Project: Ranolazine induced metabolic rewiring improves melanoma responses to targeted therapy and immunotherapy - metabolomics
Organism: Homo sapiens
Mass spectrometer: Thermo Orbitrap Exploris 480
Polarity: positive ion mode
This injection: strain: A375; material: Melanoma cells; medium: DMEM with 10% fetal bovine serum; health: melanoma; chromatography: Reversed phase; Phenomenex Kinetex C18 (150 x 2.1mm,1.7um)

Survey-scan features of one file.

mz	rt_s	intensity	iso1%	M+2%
112.087	163	3.5e5	-	-
149.082	163	1.7e5	-	-
202.109	163	1.2e5	-	-
160.074	163	1.1e5	-	-
175.098	163	8.7e4	-	-
171.160	163	5.2e4	-	-
129.102	163	5.2e4	-	-
164.118	163	5.1e4	-	-
164.101	163	4.8e4	-	-
95.061	163	2.5e5	-	-
165.113	163	2.2e5	-	-
161.082	163	2.1e5	-	-
138.103	163	2.0e5	-	-
151.098	163	1.6e5	-	-
125.090	163	1.4e5	-	-
109.076	163	1.4e5	-	-
194.140	163	1.1e5	-	-
150.103	163	1.0e5	-	-
135.079	163	9.1e4	-	-
120.056	163	8.0e4	-	-
154.097	163	7.6e4	-	-
208.156	163	7.6e4	-	-
108.056	163	5.5e4	-	-
165.077	163	5.5e4	-	-
431.756	163	4.8e4	-	-
184.986	163	4.4e5	-	-
427.303	163	3.0e5	28	-
341.266	163	2.4e5	19	-
319.284	163	1.7e5	-	-
227.124	163	1.4e5	-	-
227.410	163	1.2e5	-	-
422.348	163	9.0e4	-	-
337.314	163	8.1e4	-	-
387.311	163	6.3e4	-	-
140.996	163	6.3e4	-	-
705.139	163	5.8e4	96	-
121.966	163	5.7e4	-	-
147.984	163	5.1e4	-	-
209.946	163	5.0e4	-	-
82.056	163	4.8e4	-	-
